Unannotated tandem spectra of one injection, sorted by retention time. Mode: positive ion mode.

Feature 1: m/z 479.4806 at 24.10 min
387.421 [5%]
389.361 [3%]
405.415 [18%]
407.418 [3%]
425.429 [100%]
426.102 [2%]

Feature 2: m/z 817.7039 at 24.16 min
184.015 [100%]
185.031 [24%]
186.097 [8%]
798.728 [5%]
799.723 [26%]

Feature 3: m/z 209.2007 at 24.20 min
100.101 [7%]
139.110 [26%]
149.021 [100%]
153.163 [5%]
166.952 [59%]
182.193 [28%]
190.998 [85%]

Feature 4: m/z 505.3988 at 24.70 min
253.010 [25%]
423.174 [11%]
445.384 [11%]
447.146 [21%]
451.415 [12%]
469.398 [10%]
487.262 [100%]
488.349 [27%]
496.888 [88%]
497.531 [38%]

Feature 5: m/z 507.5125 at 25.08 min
415.382 [5%]
417.425 [3%]
433.431 [19%]
435.409 [3%]
453.422 [100%]
454.186 [2%]

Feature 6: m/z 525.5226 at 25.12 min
453.515 [16%]
465.231 [3%]
507.539 [100%]
508.462 [4%]

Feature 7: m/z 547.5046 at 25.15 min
295.006 [30%]
305.163 [20%]
311.289 [9%]
379.038 [10%]
417.276 [13%]
487.261 [12%]
489.316 [7%]
528.596 [23%]
529.473 [55%]
530.359 [100%]

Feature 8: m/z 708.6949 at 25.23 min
581.417 [19%]
632.816 [44%]
648.729 [15%]
649.836 [13%]
650.803 [100%]
662.689 [13%]
663.455 [80%]
673.608 [36%]
690.574 [99%]
691.562 [77%]

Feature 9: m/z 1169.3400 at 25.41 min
97.941 [19%]
130.092 [37%]
183.947 [20%]
184.072 [20%]
289.050 [20%]
909.271 [24%]
1057.749 [24%]
1130.474 [19%]
1151.756 [26%]
1152.791 [100%]

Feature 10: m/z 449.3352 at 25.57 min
141.104 [84%]
142.076 [72%]
143.183 [16%]
290.221 [76%]
291.198 [100%]
308.135 [19%]
309.255 [32%]
391.227 [11%]
393.139 [9%]
431.358 [37%]

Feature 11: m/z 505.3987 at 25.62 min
252.972 [30%]
263.275 [9%]
269.298 [10%]
445.168 [16%]
446.924 [24%]
463.226 [11%]
487.240 [52%]
488.288 [23%]
496.989 [80%]
505.393 [100%]

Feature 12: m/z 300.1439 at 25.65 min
130.079 [25%]
199.975 [65%]
207.148 [26%]
211.064 [35%]
214.758 [37%]
228.188 [44%]
230.173 [29%]
232.088 [22%]
240.048 [100%]
282.177 [85%]

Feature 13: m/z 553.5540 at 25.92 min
313.188 [7%]
463.400 [2%]
481.494 [21%]
493.210 [3%]
495.263 [3%]
535.540 [100%]
536.478 [4%]

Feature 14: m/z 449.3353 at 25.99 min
85.098 [36%]
100.085 [16%]
141.101 [83%]
143.166 [16%]
289.099 [32%]
290.171 [86%]
291.167 [100%]
308.342 [28%]
309.317 [34%]
431.489 [21%]

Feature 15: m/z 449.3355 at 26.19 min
86.103 [32%]
99.099 [33%]
141.085 [97%]
142.095 [69%]
289.140 [62%]
290.131 [94%]
291.177 [100%]
308.221 [22%]
309.253 [29%]
431.272 [26%]

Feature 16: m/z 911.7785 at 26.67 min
910.660 [100%]
910.948 [1%]
911.022 [1%]
911.102 [1%]
911.191 [1%]
911.271 [1%]
911.359 [1%]
911.448 [1%]
911.663 [74%]
911.937 [1%]

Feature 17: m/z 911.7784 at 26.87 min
910.661 [100%]
910.950 [1%]
911.009 [1%]
911.113 [1%]
911.174 [1%]
911.278 [1%]
911.345 [1%]
911.663 [73%]
911.956 [1%]
912.112 [1%]

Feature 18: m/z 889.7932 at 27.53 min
589.620 [19%]
590.599 [23%]
591.692 [19%]
592.750 [19%]
601.596 [23%]
602.619 [30%]
604.551 [14%]
607.684 [16%]
871.949 [64%]
872.932 [100%]

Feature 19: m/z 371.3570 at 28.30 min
243.285 [51%]
244.280 [100%]
248.312 [24%]
257.318 [28%]
258.317 [64%]
259.291 [33%]
260.281 [75%]
274.276 [59%]
288.303 [61%]
314.318 [29%]

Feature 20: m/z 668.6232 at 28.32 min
299.255 [3%]
311.377 [3%]
369.315 [51%]
370.334 [100%]
371.369 [91%]
598.481 [2%]
650.661 [3%]
651.682 [8%]

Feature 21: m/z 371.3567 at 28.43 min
161.194 [40%]
204.209 [36%]
216.193 [45%]
234.245 [39%]
243.199 [51%]
244.218 [100%]
258.228 [65%]
260.257 [68%]
274.271 [54%]
288.254 [67%]

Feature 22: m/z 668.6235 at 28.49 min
283.219 [32%]
328.284 [9%]
369.307 [32%]
370.369 [100%]
371.368 [68%]
403.239 [9%]
610.227 [11%]
650.509 [39%]
651.618 [30%]
659.864 [24%]

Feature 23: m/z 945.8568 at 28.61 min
603.583 [33%]
645.616 [100%]
646.633 [66%]
647.705 [42%]
648.658 [33%]
884.842 [97%]
885.836 [100%]
927.893 [82%]
928.984 [39%]
945.848 [86%]

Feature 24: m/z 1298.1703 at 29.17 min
144.110 [94%]
375.303 [95%]
804.552 [81%]
993.292 [87%]
1045.855 [100%]
1099.668 [89%]

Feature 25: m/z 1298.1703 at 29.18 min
1043.761 [37%]
1045.938 [23%]
1239.901 [35%]
1251.022 [27%]
1266.923 [38%]
1269.071 [33%]
1278.947 [100%]
1280.022 [58%]
1281.027 [64%]
1282.017 [39%]

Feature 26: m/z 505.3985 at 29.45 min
420.110 [24%]
421.029 [18%]
445.229 [31%]
446.170 [17%]
447.211 [67%]
462.474 [19%]
487.429 [100%]
488.329 [40%]
489.235 [17%]
496.891 [97%]

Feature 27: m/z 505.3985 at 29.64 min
253.094 [11%]
367.452 [10%]
420.943 [12%]
445.072 [30%]
447.091 [30%]
459.291 [11%]
486.503 [13%]
487.487 [50%]
488.411 [14%]
496.999 [100%]

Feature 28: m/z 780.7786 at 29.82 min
311.234 [68%]
339.287 [59%]
367.323 [67%]
395.343 [57%]
423.383 [56%]
451.396 [76%]
479.499 [100%]
507.484 [93%]
535.492 [45%]
780.767 [48%]

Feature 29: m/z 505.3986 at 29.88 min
361.812 [12%]
386.726 [9%]
423.047 [16%]
444.977 [18%]
446.099 [19%]
447.012 [31%]
448.107 [17%]
487.254 [74%]
488.266 [29%]
496.977 [100%]

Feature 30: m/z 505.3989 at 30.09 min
420.697 [26%]
445.131 [35%]
446.015 [19%]
447.074 [30%]
448.013 [20%]
460.828 [15%]
487.391 [57%]
488.432 [26%]
496.831 [100%]
497.518 [33%]

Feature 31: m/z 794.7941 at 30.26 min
325.259 [58%]
353.287 [68%]
381.318 [27%]
409.395 [29%]
451.406 [50%]
465.412 [25%]
479.482 [100%]
507.487 [71%]
521.537 [28%]
535.501 [37%]

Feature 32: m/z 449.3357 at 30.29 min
99.087 [31%]
100.108 [19%]
141.140 [90%]
289.083 [39%]
290.166 [100%]
291.194 [94%]
308.314 [32%]
309.221 [36%]
389.185 [28%]
431.379 [31%]

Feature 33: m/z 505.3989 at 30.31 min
387.003 [14%]
389.081 [9%]
423.178 [11%]
444.916 [13%]
445.980 [20%]
447.084 [33%]
447.983 [10%]
487.435 [31%]
488.362 [21%]
496.924 [100%]

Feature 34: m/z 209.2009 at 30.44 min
100.106 [8%]
139.092 [30%]
148.997 [100%]
152.153 [3%]
153.199 [6%]
166.957 [53%]
182.188 [32%]
190.985 [92%]

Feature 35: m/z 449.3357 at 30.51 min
99.094 [27%]
141.117 [85%]
143.123 [15%]
289.308 [48%]
290.191 [78%]
291.129 [100%]
308.184 [26%]
309.200 [46%]
389.179 [16%]
391.109 [22%]

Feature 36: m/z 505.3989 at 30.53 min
253.197 [20%]
421.025 [20%]
445.257 [25%]
447.178 [24%]
463.070 [13%]
469.287 [15%]
487.496 [30%]
488.386 [27%]
496.868 [100%]
497.665 [22%]

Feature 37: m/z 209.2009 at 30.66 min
139.105 [29%]
149.014 [100%]
152.097 [4%]
153.109 [4%]
166.195 [3%]
167.060 [51%]
182.202 [32%]
190.978 [86%]

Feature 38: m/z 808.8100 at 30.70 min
339.293 [59%]
367.318 [60%]
395.346 [46%]
423.385 [92%]
451.551 [71%]
465.429 [27%]
479.475 [100%]
493.463 [30%]
507.507 [84%]
535.648 [34%]

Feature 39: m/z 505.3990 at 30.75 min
387.134 [16%]
419.902 [21%]
445.176 [27%]
447.065 [47%]
468.928 [15%]
487.393 [45%]
488.200 [42%]
496.860 [73%]
497.463 [21%]
505.400 [100%]

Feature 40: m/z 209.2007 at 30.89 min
139.089 [26%]
149.052 [100%]
153.185 [5%]
166.149 [6%]
167.033 [51%]
182.202 [29%]
190.167 [6%]
191.059 [86%]

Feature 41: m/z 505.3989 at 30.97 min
329.316 [14%]
386.929 [17%]
419.983 [19%]
445.056 [27%]
447.182 [24%]
463.106 [10%]
487.162 [40%]
488.278 [22%]
496.784 [100%]
497.436 [16%]

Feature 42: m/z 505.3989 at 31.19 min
388.996 [14%]
419.916 [14%]
420.982 [17%]
444.726 [11%]
445.678 [22%]
447.191 [33%]
486.416 [11%]
487.480 [64%]
488.465 [19%]
496.989 [100%]

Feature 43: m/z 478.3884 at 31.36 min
168.011 [18%]
393.067 [20%]
418.114 [20%]
419.443 [19%]
420.297 [13%]
421.010 [14%]
433.402 [21%]
460.204 [100%]
461.336 [34%]
478.384 [73%]

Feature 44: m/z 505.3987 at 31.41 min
386.298 [11%]
387.297 [15%]
420.854 [12%]
423.755 [10%]
444.684 [11%]
446.990 [44%]
469.520 [11%]
487.276 [67%]
488.202 [15%]
496.928 [100%]

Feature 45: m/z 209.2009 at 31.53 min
139.098 [22%]
149.031 [100%]
153.140 [5%]
166.959 [56%]
182.198 [24%]
190.978 [90%]

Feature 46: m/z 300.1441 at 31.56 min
131.094 [15%]
183.179 [15%]
214.980 [29%]
239.913 [50%]
241.264 [16%]
245.139 [71%]
281.208 [10%]
283.327 [100%]

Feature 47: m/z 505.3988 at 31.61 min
387.184 [16%]
419.954 [30%]
423.149 [19%]
445.336 [42%]
446.044 [27%]
447.132 [45%]
486.773 [15%]
487.507 [72%]
496.796 [100%]
497.491 [45%]

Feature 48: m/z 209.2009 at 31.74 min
100.115 [8%]
139.119 [27%]
148.991 [100%]
153.088 [5%]
166.953 [59%]
182.198 [36%]
190.044 [5%]
191.111 [83%]

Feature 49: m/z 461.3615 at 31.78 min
85.073 [41%]
99.045 [47%]
141.165 [85%]
148.960 [14%]
155.074 [64%]
289.038 [100%]
303.072 [85%]
307.128 [38%]
321.212 [37%]
403.120 [13%]

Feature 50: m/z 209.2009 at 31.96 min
100.125 [6%]
139.116 [25%]
149.017 [100%]
152.194 [2%]
153.101 [4%]
166.991 [45%]
182.188 [30%]
190.993 [88%]

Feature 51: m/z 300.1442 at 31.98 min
184.199 [18%]
198.140 [17%]
199.198 [30%]
210.167 [36%]
240.107 [100%]
241.034 [18%]
245.031 [41%]
255.249 [26%]
259.736 [17%]
271.178 [32%]

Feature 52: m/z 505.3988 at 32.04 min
253.036 [9%]
365.160 [11%]
419.990 [10%]
420.911 [18%]
445.239 [29%]
447.161 [20%]
469.057 [10%]
487.421 [49%]
488.294 [27%]
496.999 [100%]

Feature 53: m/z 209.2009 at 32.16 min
139.104 [24%]
149.028 [100%]
153.130 [5%]
166.981 [51%]
182.217 [33%]
191.018 [83%]

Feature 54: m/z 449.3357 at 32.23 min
85.062 [19%]
99.097 [15%]
142.151 [47%]
289.018 [18%]
290.123 [53%]
291.168 [72%]
308.233 [15%]
309.122 [20%]
431.204 [16%]
449.334 [100%]

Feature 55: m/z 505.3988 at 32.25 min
420.120 [14%]
420.964 [20%]
422.981 [16%]
445.181 [22%]
446.656 [22%]
447.271 [27%]
487.259 [45%]
488.145 [29%]
497.015 [70%]
505.396 [100%]

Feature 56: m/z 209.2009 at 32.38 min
100.126 [8%]
149.002 [100%]
167.036 [51%]
182.185 [25%]
190.993 [88%]

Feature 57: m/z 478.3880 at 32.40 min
95.085 [5%]
104.991 [6%]
128.953 [18%]
152.990 [4%]
167.993 [100%]
184.984 [5%]
360.287 [5%]
460.235 [10%]

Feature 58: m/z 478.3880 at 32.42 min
168.014 [16%]
393.092 [19%]
397.075 [11%]
418.239 [22%]
420.147 [12%]
433.342 [18%]
434.179 [15%]
446.353 [14%]
460.277 [100%]
461.293 [50%]

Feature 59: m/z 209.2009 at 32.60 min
139.057 [27%]
149.015 [100%]
152.192 [3%]
153.133 [4%]
166.164 [3%]
167.041 [55%]
189.770 [3%]
191.018 [93%]

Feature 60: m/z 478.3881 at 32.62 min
101.085 [6%]
128.953 [12%]
166.943 [6%]
167.993 [100%]
169.992 [7%]
220.895 [6%]
220.926 [6%]
320.358 [6%]
369.211 [6%]
460.234 [13%]

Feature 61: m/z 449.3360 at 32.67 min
85.084 [30%]
99.095 [18%]
141.125 [56%]
142.099 [50%]
288.999 [27%]
290.069 [71%]
291.074 [80%]
308.271 [17%]
431.434 [15%]
449.333 [100%]

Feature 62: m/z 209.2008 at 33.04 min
139.111 [29%]
149.020 [100%]
153.175 [9%]
167.032 [48%]
182.184 [37%]
190.977 [85%]

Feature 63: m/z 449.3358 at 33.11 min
85.078 [25%]
86.104 [18%]
141.135 [80%]
142.105 [60%]
289.111 [18%]
290.144 [79%]
291.143 [100%]
309.235 [34%]
391.087 [21%]
431.221 [30%]

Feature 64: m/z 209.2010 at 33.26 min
139.109 [29%]
149.048 [100%]
166.174 [4%]
167.041 [53%]
182.222 [28%]
191.013 [86%]

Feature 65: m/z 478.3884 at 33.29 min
106.070 [4%]
128.954 [11%]
167.994 [100%]
209.020 [5%]
277.210 [5%]
302.302 [5%]
367.790 [6%]
429.168 [5%]
460.236 [11%]

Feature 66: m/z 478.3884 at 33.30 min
168.028 [13%]
392.996 [26%]
397.117 [12%]
418.231 [23%]
419.206 [22%]
420.150 [27%]
420.892 [27%]
433.222 [29%]
460.187 [100%]
461.295 [48%]

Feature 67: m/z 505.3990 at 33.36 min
252.977 [13%]
329.187 [13%]
389.005 [13%]
419.785 [18%]
420.954 [29%]
445.216 [37%]
447.367 [33%]
487.309 [57%]
488.270 [26%]
497.003 [100%]

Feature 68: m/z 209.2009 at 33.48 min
100.071 [8%]
139.086 [26%]
148.984 [100%]
167.018 [54%]
182.194 [34%]
191.022 [91%]

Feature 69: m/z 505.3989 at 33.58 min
387.112 [19%]
419.987 [31%]
421.045 [21%]
423.027 [21%]
445.180 [32%]
447.170 [62%]
487.356 [89%]
488.357 [20%]
496.771 [100%]
497.442 [48%]

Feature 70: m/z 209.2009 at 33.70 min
139.072 [30%]
148.976 [100%]
152.166 [4%]
153.164 [5%]
166.996 [51%]
182.199 [32%]
191.030 [85%]

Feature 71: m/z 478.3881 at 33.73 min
118.972 [6%]
122.975 [6%]
128.954 [16%]
130.112 [5%]
167.994 [100%]
197.950 [6%]
230.812 [5%]
333.029 [5%]
336.061 [5%]
337.832 [5%]

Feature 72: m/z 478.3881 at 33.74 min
392.852 [26%]
418.037 [28%]
419.256 [34%]
420.248 [13%]
421.161 [16%]
433.432 [18%]
446.156 [13%]
447.495 [14%]
460.242 [100%]
461.287 [46%]

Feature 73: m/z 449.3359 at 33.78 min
141.113 [59%]
142.128 [47%]
289.128 [38%]
290.207 [59%]
291.199 [61%]
308.241 [18%]
309.215 [27%]
391.301 [12%]
431.426 [20%]
449.341 [100%]

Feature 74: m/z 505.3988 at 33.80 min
419.906 [14%]
420.998 [27%]
431.205 [20%]
445.178 [37%]
447.309 [45%]
463.189 [18%]
469.388 [17%]
487.372 [58%]
488.466 [29%]
496.995 [100%]

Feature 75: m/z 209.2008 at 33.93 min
100.112 [9%]
139.124 [30%]
148.981 [100%]
153.148 [6%]
166.975 [63%]
182.176 [42%]
191.007 [97%]

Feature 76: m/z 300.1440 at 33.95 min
106.141 [4%]
109.099 [4%]
214.753 [10%]
217.198 [4%]
240.098 [10%]
241.294 [4%]
244.173 [5%]
245.146 [23%]
282.262 [18%]
300.145 [100%]

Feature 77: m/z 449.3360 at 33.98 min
141.138 [76%]
142.089 [60%]
143.168 [21%]
289.142 [45%]
290.187 [100%]
291.226 [90%]
308.166 [29%]
309.245 [31%]
389.239 [21%]
431.392 [39%]

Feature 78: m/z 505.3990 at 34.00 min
253.082 [24%]
390.014 [21%]
420.868 [23%]
445.309 [37%]
446.302 [21%]
447.258 [25%]
487.419 [64%]
488.353 [44%]
496.877 [100%]
497.521 [39%]

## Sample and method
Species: Homo sapiens
Study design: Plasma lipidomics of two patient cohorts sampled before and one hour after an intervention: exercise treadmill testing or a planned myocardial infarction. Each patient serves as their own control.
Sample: extract: modified Folch chloroform/methanol; material: plasma; method: LC-MS positive mode, Orbitrap Velos, CSH column
Dataset: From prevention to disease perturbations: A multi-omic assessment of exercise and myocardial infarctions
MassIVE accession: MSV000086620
